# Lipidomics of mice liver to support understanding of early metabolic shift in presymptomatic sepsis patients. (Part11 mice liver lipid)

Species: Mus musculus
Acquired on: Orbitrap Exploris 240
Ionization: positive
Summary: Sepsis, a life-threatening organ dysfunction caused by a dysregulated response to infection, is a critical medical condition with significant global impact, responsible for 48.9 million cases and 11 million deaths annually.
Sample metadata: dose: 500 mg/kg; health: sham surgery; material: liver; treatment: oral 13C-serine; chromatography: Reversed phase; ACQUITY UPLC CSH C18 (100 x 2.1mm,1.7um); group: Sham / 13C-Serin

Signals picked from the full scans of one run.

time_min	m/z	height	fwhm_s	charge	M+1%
10.43	227.449	4.0e5	4	-	-
10.44	927.250	8.7e5	13	1	90
10.44	371.101	5.8e5	14	-	-
10.44	891.212	3.3e5	5	-	-
10.45	861.237	1.4e6	6	-	-
10.45	299.062	1.4e6	11	-	-
10.45	874.487	1.2e6	17	-	-
10.45	627.534	1.1e6	9	1	48
10.45	285.010	7.6e5	10	-	-
10.45	782.568	6.7e5	14	-	-
10.45	839.173	5.4e5	8	-	-
10.45	1024.217	4.2e5	12	-	-
10.45	225.043	4.0e5	11	-	-
10.45	1194.285	3.8e5	5	-	-
10.46	842.646	1.6e6	10	-	-
10.46	768.480	1.5e6	9	-	-
10.46	852.507	1.5e6	14	1	53
10.46	203.086	1.4e6	12	-	-
10.46	965.252	1.4e6	10	-	-
10.46	758.570	1.1e6	9	-	-
10.46	769.465	9.8e5	9	-	-
10.46	926.251	9.2e5	10	-	-
10.46	745.622	8.5e5	10	-	-
10.46	718.575	7.4e5	10	1	59
10.46	591.499	7.4e5	10	-	-
10.46	356.070	5.4e5	11	-	-
10.46	249.826	5.3e5	10	-	-
10.46	249.576	5.0e5	11	-	-
10.47	705.486	2.4e6	12	-	-
10.47	1020.219	2.2e6	12	1	98
10.47	807.509	1.5e6	10	-	-
10.47	999.398	1.4e6	11	1	94
10.47	774.601	9.2e5	11	1	70
10.47	1172.304	8.8e5	10	2	79
10.47	786.648	5.8e5	5	-	-
10.47	249.569	4.3e5	11	-	-
10.47	250.325	3.6e5	9	-	-
10.48	1043.339	2.5e6	12	-	-
10.48	999.426	2.3e6	11	1	93
10.48	1000.150	2.2e6	10	1	57
10.48	1000.178	1.7e6	10	1	48
10.48	787.530	1.2e6	8	2	125
10.48	999.115	8.5e5	10	-	-
10.48	573.489	5.9e5	10	-	-
10.48	1182.291	5.9e5	4	2	143
10.48	227.451	5.4e5	8	-	-
10.48	445.120	5.3e5	9	-	-
10.48	429.089	4.2e5	11	-	-
10.49	841.644	2.3e6	10	-	-
10.49	1025.300	1.4e6	12	-	-
10.49	712.587	1.4e6	8	-	-
10.49	860.237	1.3e6	10	-	-
10.49	268.978	1.2e6	8	-	-
10.49	1012.304	9.9e5	3	1	74
10.49	1024.303	9.4e5	8	-	-
10.49	1171.300	6.1e5	9	2	146
10.50	739.552	2.0e6	10	-	-
10.50	744.553	2.0e6	9	1	58
10.50	963.250	1.5e6	9	-	-
10.50	964.252	1.5e6	10	-	-
10.50	359.029	1.5e6	10	1	40
10.50	355.070	1.4e6	10	-	-
10.50	1039.315	1.3e6	13	-	-
10.50	308.026	6.9e5	8	-	-
10.50	808.510	6.5e5	8	-	-
10.50	1432.007	6.3e5	3	-	-
10.50	835.605	5.2e5	10	-	-
10.50	250.075	5.2e5	9	-	-
10.50	249.819	4.7e5	8	-	-
10.50	337.274	4.5e5	8	-	-
10.50	250.068	4.3e5	10	-	-
10.50	761.239	3.6e5	4	-	-
10.51	1019.217	2.4e6	11	-	-
10.51	999.153	2.4e6	10	-	-
10.51	998.152	2.2e6	11	-	-
10.51	999.180	1.9e6	10	-	-
10.51	1022.217	1.4e6	12	1	54
10.51	1060.347	9.9e5	10	1	46
10.51	1342.926	9.8e5	9	1	116
10.51	966.251	9.2e5	11	-	-
10.51	1000.462	7.4e5	10	-	-
10.51	1193.784	6.0e5	7	2	127
10.51	1054.425	5.8e5	6	-	-
10.51	983.265	4.5e5	7	-	-
10.51	726.604	4.0e5	11	-	-
10.51	415.037	3.7e5	3	-	-
10.53	724.535	1.8e6	9	-	-
10.53	1048.201	5.7e5	13	-	-
10.53	236.168	4.8e5	6	-	-
10.54	750.558	2.2e6	10	1	58
10.54	998.397	1.6e6	10	-	-
10.54	1044.336	1.5e6	11	1	49
10.54	1370.959	4.2e5	5	-	-
10.55	812.518	1.3e6	16	1	60
10.55	875.491	6.4e5	10	-	-
10.55	721.507	5.0e5	6	-	-
10.55	766.581	4.8e5	8	-	-
10.55	848.509	3.0e5	7	-	-
10.56	1398.989	1.5e6	8	1	90
10.56	663.492	1.3e6	5	-	-
10.56	1275.927	4.9e5	7	-	-
10.56	748.586	4.8e5	10	-	-
10.56	856.149	3.5e5	5	-	-
10.57	679.470	8.7e5	9	-	-
10.57	1007.238	5.0e5	3	-	-
10.57	796.622	4.2e5	11	1	63
10.57	720.875	2.0e5	5	-	-
10.59	694.496	7.3e5	10	-	-
10.59	816.550	3.2e5	9	1	70
10.59	709.474	2.3e5	3	-	-
10.60	821.626	4.3e5	13	-	-
10.60	540.451	4.1e5	14	-	-
10.60	784.582	2.2e5	3	-	-
10.61	1100.268	3.4e5	11	-	-
10.61	1049.199	2.6e5	7	-	-
10.62	610.625	2.3e5	7	-	-
10.63	820.622	6.0e5	18	-	-
10.68	540.535	3.0e5	11	1	51
10.71	1012.262	5.4e5	10	1	94
10.71	350.892	2.9e5	15	-	-
10.72	1042.299	3.5e5	9	-	-
10.72	1043.289	2.4e5	8	1	63
10.80	824.616	3.6e5	15	1	65
10.84	769.455	3.8e5	12	-	-
10.84	1040.324	2.7e5	5	1	84
10.85	608.525	2.1e6	10	1	41
10.85	613.481	1.3e6	11	-	-
10.85	806.569	2.5e5	20	-	-
10.85	822.635	2.5e5	15	-	-
10.85	350.254	2.0e5	37	-	-
10.87	701.466	7.5e5	11	-	-
10.87	1229.988	4.9e5	8	1	64
10.87	818.195	2.2e5	10	-	-
10.88	337.274	1.0e6	10	1	27
10.88	203.086	3.9e5	12	-	-
10.88	910.218	3.2e5	8	-	-
10.88	876.266	3.0e5	9	1	54
10.88	650.571	3.0e5	9	-	-
10.88	707.483	2.7e5	10	-	-
10.88	699.478	2.1e5	10	-	-
10.88	222.112	2.1e5	145	-	-
10.89	202.078	1.9e6	11	1	11
10.89	720.590	1.3e6	12	1	49
10.89	599.502	9.6e5	9	1	42
10.89	706.578	4.6e5	10	1	53
10.89	838.624	4.3e5	14	-	-
10.89	678.549	3.8e5	8	-	-
10.89	770.458	2.6e5	9	-	-
10.89	816.630	2.2e5	7	-	-
10.90	836.616	1.7e6	11	-	-
10.90	660.556	1.3e6	7	-	-
10.90	661.555	9.3e5	10	-	-
10.90	648.556	9.0e5	10	1	43
10.90	862.252	8.5e5	9	1	82
10.90	911.219	2.9e5	8	1	89
10.90	819.192	2.1e5	7	-	-
10.91	774.601	1.6e6	11	1	62
10.91	658.475	1.4e6	12	1	29
10.91	850.488	4.7e5	12	1	58
10.91	817.643	4.1e5	7	-	-
10.91	702.469	3.4e5	10	1	36
10.91	817.193	3.2e5	9	-	-
10.91	1105.172	3.0e5	13	-	-
10.91	639.426	2.9e5	13	-	-
10.91	1260.017	2.3e5	9	-	-
10.91	1162.231	2.2e5	11	1	50
10.92	766.536	2.2e6	11	1	51
10.92	1488.102	4.9e5	7	1	88
10.92	782.505	3.8e5	11	1	71
10.92	675.567	3.7e5	12	-	-
10.92	1104.172	2.6e5	13	-	-
10.92	839.628	2.5e5	10	-	-
10.93	837.620	1.1e6	11	-	-
10.93	1049.204	3.7e5	29	1	46
10.94	834.599	7.6e5	12	1	48
10.94	683.503	3.9e5	9	-	-
10.94	1106.169	2.9e5	9	1	54
10.94	236.168	2.4e5	16	-	-
10.95	828.506	5.7e5	11	1	48
10.95	788.518	5.4e5	12	1	42
10.95	794.607	4.6e5	10	1	51
10.95	776.607	2.5e5	10	-	-
10.95	818.647	2.1e5	8	-	-
10.96	812.536	2.0e5	9	-	-
10.96	245.100	1.9e5	35	-	-
10.97	752.559	8.9e5	13	1	47
11.03	776.559	1.3e6	12	1	51
11.04	701.409	2.1e5	15	-	-
11.08	670.188	1.4e6	10	1	65
11.11	746.606	1.3e6	18	1	45
11.11	774.253	5.9e5	10	1	71
11.12	968.206	6.7e5	11	1	89
11.14	1072.233	4.9e5	29	1	97
11.14	1076.232	2.0e5	25	1	56
11.16	1044.204	2.3e6	27	1	99
11.17	1100.266	6.7e5	25	1	103
11.20	800.617	4.5e5	18	-	-
11.22	825.620	7.3e5	15	-	-
11.22	806.569	5.7e5	12	1	57
11.23	801.621	2.2e5	16	1	29
11.25	824.616	1.4e6	14	-	-
11.25	826.623	2.4e5	14	1	29
11.27	608.525	5.0e5	12	1	44
11.28	613.481	4.5e5	11	-	-
11.29	629.454	2.5e5	12	1	45
11.38	876.267	3.5e5	10	1	81
11.39	855.149	9.1e5	11	1	80
11.39	710.572	2.0e5	9	1	45
11.40	817.193	5.0e5	10	1	69
11.40	689.513	2.3e5	11	1	49
11.41	862.251	2.0e6	11	1	79
11.41	282.905	4.0e5	128	-	-
11.41	214.918	2.9e5	153	-	-
11.42	350.892	3.1e5	128	-	-
11.43	712.289	9.8e5	9	1	63
11.43	601.480	2.2e5	11	-	-
11.45	596.526	2.7e5	11	1	49
11.50	1058.256	2.5e5	12	1	91
11.55	639.496	7.8e5	13	1	44
11.55	655.470	5.1e5	13	1	40
11.56	634.541	1.3e6	13	1	44
11.57	700.588	1.0e6	10	1	53
11.57	796.622	5.1e5	15	1	56
11.57	778.577	2.1e5	33	1	56
11.58	985.237	7.4e5	13	1	85
11.58	984.237	7.4e5	13	-	-
11.58	662.572	4.3e5	13	1	48
11.58	714.603	3.3e5	10	1	55
11.59	782.569	6.2e5	15	1	52
11.60	988.235	2.1e5	12	1	51
11.62	665.507	8.2e5	17	-	-
11.62	774.253	5.3e5	19	1	70
11.65	660.553	1.4e6	17	1	43
11.65	682.485	2.5e5	15	-	-
11.68	666.513	3.6e5	14	1	27
11.69	800.616	1.9e6	15	1	57
11.70	1100.266	4.8e5	19	-	-
11.70	1103.265	3.2e5	20	1	55
11.70	795.573	2.9e5	13	1	50
11.72	802.623	3.1e5	15	1	28
11.75	794.569	6.0e5	11	-	-
11.75	1101.266	4.7e5	19	1	97
11.75	1072.234	4.0e5	17	1	98
11.77	1044.204	1.6e6	18	1	100
11.77	770.569	1.5e6	13	1	50
11.80	727.607	2.3e5	13	-	-
11.81	622.541	3.4e5	13	-	-
11.83	726.604	4.3e5	14	-	-
11.85	689.512	2.3e6	13	1	47
11.85	705.486	1.8e6	14	1	48
11.85	712.588	1.1e6	13	1	49
11.85	627.496	2.2e5	15	-	-
11.90	839.635	3.2e5	15	1	36
11.93	752.559	1.1e6	13	1	48
11.95	838.632	5.3e5	15	-	-
12.01	788.269	4.1e5	11	1	77
12.02	862.632	2.7e5	14	1	61
12.03	759.638	9.5e5	15	1	60
12.03	785.653	7.1e5	13	1	51
12.05	772.621	5.4e5	16	1	59
12.05	783.573	4.9e5	13	1	45
12.07	1029.282	2.1e5	13	-	-
12.08	782.570	9.8e5	13	-	-
12.09	1012.268	1.4e6	11	1	89
12.09	1005.166	4.4e5	12	1	93
12.09	990.188	2.2e5	10	1	87
12.10	1040.299	4.6e5	13	1	102
12.10	1026.282	3.7e5	11	1	90
12.12	912.237	2.7e5	12	-	-
12.13	908.239	1.2e6	12	1	90
12.17	762.601	1.1e6	16	1	49
12.17	911.237	5.4e5	11	-	-
12.17	1075.232	2.2e5	13	1	51
12.18	1072.233	3.6e5	14	-	-
12.18	1049.204	2.8e5	13	-	-
12.18	1104.263	2.3e5	14	1	57
12.19	1045.204	1.7e6	13	1	96
12.21	1073.235	3.6e5	13	1	88
12.22	1044.203	1.7e6	13	-	-
12.22	1100.266	6.2e5	13	1	103
12.22	1103.265	3.7e5	14	-	-
12.23	742.264	2.6e5	11	1	54
12.24	1190.316	1.9e5	12	-	-
12.27	610.221	8.9e5	13	1	57
12.27	740.265	4.8e5	11	1	73
12.27	1134.254	3.8e5	12	1	101
12.28	1191.317	1.9e5	12	1	103
12.30	1137.253	2.9e5	11	1	59
12.36	835.259	2.5e5	16	-	-
12.39	836.257	2.1e5	15	1	56
12.41	834.258	3.4e5	15	-	-
12.42	786.601	8.6e5	3	1	53
12.42	810.599	7.3e5	19	1	50
12.42	760.584	6.2e5	3	1	41
12.42	768.554	4.5e5	3	1	64
12.42	759.572	2.9e5	20	-	-
12.42	784.582	2.1e5	3	1	45
12.45	605.454	6.2e5	11	1	40
12.46	589.480	1.1e6	10	1	41
12.46	584.525	7.1e5	11	1	45
12.47	728.559	2.6e5	12	1	56
12.48	670.263	4.1e5	10	1	37
12.49	668.263	8.2e5	11	-	-
12.49	662.572	6.5e5	12	1	55
12.49	938.283	3.3e5	11	1	76
12.49	612.556	2.6e5	11	1	45
12.50	923.329	7.2e5	12	-	-
12.50	754.575	2.3e5	9	-	-
12.51	639.496	1.7e6	11	-	-
12.51	655.470	1.1e6	11	-	-
12.51	669.264	5.9e5	9	-	-
12.51	657.472	1.9e5	11	1	58
12.52	816.214	2.5e5	9	1	71
12.52	355.070	2.1e5	12	-	-
12.53	634.541	2.1e6	11	1	49
12.53	948.361	1.3e6	11	1	94
12.53	202.078	1.2e6	19	1	15
12.53	758.569	4.0e5	14	-	-
12.53	1102.266	3.8e5	12	1	74
12.53	1072.234	2.9e5	13	-	-
12.54	920.329	2.1e6	11	1	80
12.54	811.669	1.4e6	14	1	55
12.54	640.499	7.8e5	10	1	24
12.54	656.473	5.2e5	10	-	-
12.54	934.340	4.4e5	10	1	83
12.54	924.327	4.4e5	10	1	36
12.54	919.309	2.8e5	12	-	-
12.54	676.587	2.8e5	12	-	-
12.54	893.184	2.3e5	11	1	76
12.54	893.206	2.1e5	6	1	75
12.55	933.323	3.5e5	12	-	-
12.55	203.086	2.6e5	10	-	-
12.57	1074.233	3.5e5	12	1	61
12.57	899.295	3.5e5	12	-	-
12.57	815.213	2.4e5	10	-	-
12.58	785.653	3.5e5	16	-	-
12.58	1073.235	3.2e5	12	-	-
12.59	791.626	4.4e5	14	-	-
12.59	914.230	2.7e5	14	-	-
12.63	966.300	6.6e5	11	1	56
12.64	964.301	7.3e5	11	-	-
12.64	686.572	6.0e5	12	1	50
12.64	691.528	3.5e5	10	1	44
12.64	707.500	3.0e5	13	-	-
12.64	714.603	2.3e5	10	1	49
12.64	936.267	1.9e5	9	1	86
12.67	965.302	6.7e5	11	-	-
12.72	688.587	8.7e5	15	1	51
12.72	702.603	3.3e5	14	-	-
12.72	1017.265	3.2e5	11	-	-
12.73	1041.300	2.3e6	12	-	-
12.74	1008.165	2.9e5	13	-	-
12.74	989.187	2.5e5	9	-	-
12.74	667.518	2.4e5	12	-	-
12.76	681.485	1.3e6	16	1	51
12.76	1028.282	5.7e5	12	-	-
12.77	1040.299	2.3e6	12	-	-
12.77	1042.298	2.1e6	13	1	64
12.77	665.511	1.9e6	15	1	49
12.77	616.499	8.6e5	11	-	-
12.77	1026.283	6.9e5	12	-	-
12.77	796.585	5.4e5	13	-	-
12.77	741.195	4.6e5	11	1	66
12.77	288.922	4.0e5	127	-	-
12.77	818.279	4.0e5	13	-	-
12.77	990.190	3.3e5	10	-	-
12.77	992.186	2.2e5	12	-	-
12.77	1030.281	2.0e5	13	1	52
12.78	611.544	9.7e5	12	-	-
12.78	632.474	4.7e5	12	1	36
12.78	819.280	3.3e5	10	1	77
12.78	718.295	2.5e5	11	1	42
12.81	797.588	2.9e5	12	-	-
12.82	610.541	2.2e6	12	-	-
12.82	615.496	2.0e6	12	-	-
12.82	612.547	2.3e5	12	-	-
12.83	631.470	1.2e6	12	-	-
12.83	652.588	2.4e5	12	-	-
12.83	617.503	2.0e5	12	-	-
12.92	566.551	5.0e5	13	1	48
12.92	588.533	2.6e5	13	1	55
12.92	548.540	2.6e5	13	1	49
12.93	838.632	4.9e5	20	-	-
13.01	989.187	4.8e5	7	-	-
13.03	1012.267	2.6e6	9	1	95
13.03	991.186	7.0e5	7	1	54
13.03	1005.166	6.6e5	9	1	95
13.03	990.187	5.2e5	7	-	-
13.03	1030.282	2.7e5	6	1	60
13.04	1011.252	2.3e5	9	-	-
13.05	707.500	4.8e5	8	-	-
13.06	1026.283	1.0e6	7	1	84
13.06	691.528	9.5e5	7	1	49
13.06	967.211	5.1e5	7	-	-
13.06	970.209	3.3e5	7	-	-
13.06	877.161	2.1e5	5	-	-
13.07	1040.299	2.6e6	7	1	86
13.07	968.210	8.2e5	7	-	-
13.07	1074.234	7.4e5	5	1	44
13.07	1073.235	6.8e5	7	-	-
